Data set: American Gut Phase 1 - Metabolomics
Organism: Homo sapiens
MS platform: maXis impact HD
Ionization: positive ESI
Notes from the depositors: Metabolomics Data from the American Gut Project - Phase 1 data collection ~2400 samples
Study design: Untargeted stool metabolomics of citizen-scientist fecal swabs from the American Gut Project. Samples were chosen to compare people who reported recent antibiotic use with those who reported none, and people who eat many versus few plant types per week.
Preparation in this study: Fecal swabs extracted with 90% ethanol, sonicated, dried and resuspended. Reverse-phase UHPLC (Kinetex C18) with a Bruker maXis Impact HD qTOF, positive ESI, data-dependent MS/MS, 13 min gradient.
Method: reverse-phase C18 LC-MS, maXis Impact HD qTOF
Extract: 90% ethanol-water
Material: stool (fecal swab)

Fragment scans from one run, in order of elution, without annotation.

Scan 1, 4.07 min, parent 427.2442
427.245/100
425.242/13
147.119/8
80.055/7
313.104/6
212.148/6
251.094/6
254.122/6
115.957/6
142.120/5
202.172/5
175.114/5
187.144/5
203.109/5
186.134/5
219.174/5
362.062/5
131.005/5
133.083/5
145.097/5
179.032/5
354.254/4
165.088/4
195.098/4
210.882/4
227.169/4
409.267/4
120.068/4

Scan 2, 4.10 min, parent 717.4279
215.128/100
89.062/32
699.411/32
717.426/30
325.197/19
177.110/18
479.276/17
259.153/17
199.129/16
125.060/15
303.181/15
260.159/14
405.167/14
700.450/14
197.115/14
700.427/14
276.149/13
157.091/13
308.037/13
343.144/13
205.087/12
209.118/12
216.027/12
273.121/12
586.871/12
183.117/12
551.321/12
678.375/12

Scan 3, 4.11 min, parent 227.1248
227.125/100
107.082/10
149.097/7
181.947/7
93.072/6
107.033/6
186.951/6
203.875/6
185.118/5
181.159/4
191.176/4
142.959/4
179.132/4

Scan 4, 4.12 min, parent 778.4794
778.483/100
215.127/97
303.178/17
259.156/16
347.207/14
216.130/12
197.112/9
761.448/8
303.082/7
470.284/7
743.429/7
145.080/6
775.355/6
133.084/6
348.216/6
165.088/5
744.435/5
241.142/5
420.255/5
620.169/5
424.931/5
91.976/4
226.120/4
343.127/4
286.142/4
328.120/4
724.129/4
195.103/4

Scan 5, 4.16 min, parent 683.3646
266.100/100
391.185/92
303.169/59
194.119/52
192.100/34
301.153/33
293.188/31
329.188/26
264.083/24
204.104/22
220.097/21
319.199/19
343.164/18
389.166/18
392.187/18
683.374/18
304.170/16
390.166/16
327.161/14
320.202/13
248.089/12
556.261/12
681.340/12
344.205/11
133.088/11
178.086/11
318.193/10
150.091/10

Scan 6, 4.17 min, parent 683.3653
266.100/100
192.103/59
391.187/57
303.171/52
194.116/35
681.356/24
392.186/22
220.100/21
389.166/20
319.200/18
166.087/17
204.103/17
329.186/15
683.363/15
301.149/15
343.161/14
344.170/13
294.188/13
293.172/12
492.244/11
345.181/11
309.077/10
595.357/9
89.060/9
265.098/9
264.082/8
132.083/8
680.345/8

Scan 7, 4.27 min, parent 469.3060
469.304/100
427.242/26
371.259/20
428.246/18
451.301/15
372.258/14
429.249/14
332.223/13
466.283/11
361.174/10
408.197/9
355.255/9
133.102/9
407.311/9
174.065/8
89.060/8
295.127/7
140.145/7
434.285/7
452.210/7
302.171/7
253.140/6
189.118/6
202.219/6
155.097/6
157.104/6
207.135/6
289.150/6

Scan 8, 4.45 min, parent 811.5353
407.278/100
353.246/63
389.267/40
405.262/31
369.241/25
408.283/22
371.259/20
243.137/18
387.253/16
354.250/14
335.235/12
307.240/10
406.267/9
390.270/9
351.231/8
370.246/7
372.261/6
388.256/5
213.162/5
323.236/5
245.152/4
308.242/4
325.246/4
409.285/4
197.132/3
225.163/3
271.170/3
333.220/3

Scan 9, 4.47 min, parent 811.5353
407.279/100
353.247/64
389.268/39
405.263/31
408.282/24
371.257/22
369.241/19
243.138/18
307.242/14
354.250/13
387.254/13
351.233/10
390.272/9
335.237/9
406.265/8
372.259/6
370.246/6
244.139/5
199.146/4
308.243/4
197.136/4
213.165/4
323.237/4
409.283/4
245.151/3
271.171/3
191.106/3
325.254/3

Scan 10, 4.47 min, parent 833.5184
429.261/100
427.245/52
430.264/19
407.279/17
428.248/15
833.519/10
389.267/7
408.283/7
424.302/7
353.249/7
371.258/6
628.883/4
431.269/4
628.386/4
425.305/3
445.251/3
629.888/3
831.515/3
354.252/3
409.286/2
423.294/2
447.270/2
390.268/2
627.368/2
335.238/2
372.259/2
425.256/2
629.381/1

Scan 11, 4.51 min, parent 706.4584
143.107/100
706.461/92
133.084/21
144.108/19
689.435/12
87.045/8
525.241/8
232.132/7
254.121/6
605.570/5
690.439/5
134.094/5
328.783/5
335.205/5
451.775/5
704.354/5
93.070/5
177.111/4
270.183/4
379.287/4
381.307/4
703.311/4
99.081/4
139.115/4
271.105/4
297.142/4
416.232/4
467.738/4

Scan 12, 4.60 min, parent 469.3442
469.343/100
353.255/5
354.259/4
467.248/4
415.283/3
215.149/3
455.298/3
410.300/2
137.107/2
466.280/2
161.097/2
277.158/2
458.290/2
195.188/2
227.220/2
467.212/2
173.131/2
431.293/2
432.245/2
81.072/2
139.077/2
187.106/2
188.149/2
181.088/2
462.750/2
183.122/2
248.168/2
345.246/2
